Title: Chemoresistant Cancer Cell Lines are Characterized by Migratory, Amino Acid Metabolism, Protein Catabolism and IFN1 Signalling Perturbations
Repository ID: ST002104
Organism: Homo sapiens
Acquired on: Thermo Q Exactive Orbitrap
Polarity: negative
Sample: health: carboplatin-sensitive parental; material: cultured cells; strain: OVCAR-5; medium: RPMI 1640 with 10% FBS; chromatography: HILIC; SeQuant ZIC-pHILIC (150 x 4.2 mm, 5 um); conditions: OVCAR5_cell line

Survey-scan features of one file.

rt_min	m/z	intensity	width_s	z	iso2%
3.30	687.5770	2.7e6	25	-	-
3.30	595.4238	2.3e6	14	-	-
3.30	418.3165	1.9e6	26	-	-
3.30	343.3210	1.8e6	28	-	-
3.30	326.9738	1.3e6	9	-	-
3.30	359.2800	1.2e6	23	-	-
3.30	472.0930	1.2e6	14	-	-
3.30	286.2727	9.0e5	26	-	-
3.30	374.7317	8.8e5	5	-	-
3.30	344.1655	7.0e5	10	-	-
3.32	265.2026	2.4e6	17	-	-
3.32	585.5093	2.4e6	14	1	-
3.32	943.6495	1.3e6	26	-	-
3.32	742.5377	1.3e6	38	-	-
3.32	442.0632	1.1e6	16	-	-
3.32	407.6564	8.2e5	34	-	-
3.33	283.3150	1.5e6	16	-	-
3.33	368.2876	9.4e5	15	-	-
3.33	94.9804	7.6e5	9	-	-
3.35	255.2763	1.8e6	14	-	-
3.35	659.5456	1.5e6	22	-	-
3.36	403.3050	1.2e6	21	-	-
3.36	309.1718	9.7e5	10	-	-
3.36	269.2117	9.3e5	13	-	-
3.36	203.8685	7.2e5	7	-	-
3.36	359.2224	5.9e5	5	-	-
3.36	94.0676	5.1e5	11	-	-
3.38	248.0795	2.1e6	11	-	-
3.38	793.5416	2.0e6	52	1	-
3.38	239.1284	1.4e6	7	-	-
3.38	375.2719	9.7e5	25	-	-
3.39	277.1803	2.6e6	13	1	-
3.39	299.2586	2.4e6	16	-	-
3.39	761.5446	1.2e6	15	-	-
3.41	316.2934	1.8e6	35	-	-
3.41	688.5804	1.1e6	21	-	-
3.41	236.6101	7.5e5	7	-	-
3.41	241.0717	6.9e5	8	-	-
3.41	376.7293	6.8e5	35	-	-
3.41	371.7991	6.7e5	7	-	-
3.42	313.2745	9.1e5	11	-	-
3.42	764.5091	8.4e5	12	-	-
3.42	625.3341	5.4e5	5	-	-
3.44	390.2854	2.8e6	27	-	-
3.44	271.2275	1.8e6	22	-	-
3.44	225.1854	1.3e6	11	-	-
3.44	763.5585	1.2e6	22	-	-
3.44	357.2817	9.7e5	9	2	-
3.44	944.6519	8.6e5	11	-	-
3.44	130.0871	8.4e5	17	-	-
3.44	227.1894	7.5e5	8	-	-
3.44	373.2947	6.9e5	14	-	-
3.45	244.1372	1.6e6	11	-	-
3.45	623.3185	8.4e5	24	-	-
3.45	572.1250	6.9e5	5	-	-
3.45	668.5354	5.8e5	22	-	-
3.47	522.2829	1.6e6	23	-	-
3.47	213.1856	1.3e6	14	-	-
3.47	301.2173	6.1e5	11	-	-
3.47	483.1940	6.0e5	14	-	-
3.48	205.1593	2.0e6	34	-	-
3.48	193.6482	9.5e5	13	-	-
3.48	221.1542	8.7e5	14	-	-
3.48	790.5225	7.2e5	9	-	-
3.48	301.2380	6.8e5	23	-	-
3.48	861.5460	6.5e5	6	-	-
3.50	541.4459	1.1e6	10	-	-
3.50	241.1806	5.2e5	10	-	-
3.51	447.2167	2.8e6	14	1	50
3.51	272.0716	5.8e5	9	-	-
3.51	312.2982	5.7e5	19	-	-
3.51	351.2170	5.7e5	15	-	-
3.53	288.1269	2.4e6	9	-	-
3.53	345.2639	1.8e6	11	-	-
3.53	513.4147	1.6e6	9	1	-
3.53	255.2687	1.4e6	10	-	-
3.53	283.3060	9.3e5	18	-	-
3.53	369.9693	8.7e5	9	-	-
3.53	309.2790	6.6e5	8	-	-
3.53	203.8438	6.2e5	7	-	-
3.54	371.9677	1.0e6	11	-	-
3.54	283.3154	9.2e5	13	-	-
3.54	243.1963	8.5e5	15	-	-
3.54	283.2221	6.4e5	7	-	-
3.54	92.0675	5.3e5	16	-	-
3.54	373.9647	4.8e5	7	-	-
3.54	766.5229	4.7e5	27	-	-
3.54	458.9032	4.4e5	8	-	-
3.56	255.2766	1.6e6	14	-	-
3.56	211.1336	7.2e5	18	-	-
3.56	269.1389	6.3e5	8	-	-
3.58	695.5630	1.8e6	30	-	-
3.58	183.1121	1.0e6	8	-	-
3.58	377.2330	7.8e5	13	-	-
3.58	221.8114	5.1e5	31	-	-
3.59	99.0813	7.4e5	14	-	-
3.59	794.5465	6.8e5	19	-	-
3.61	599.3148	8.6e5	24	-	-
3.61	804.5745	6.3e5	14	-	-
3.62	181.1232	1.2e6	11	-	-
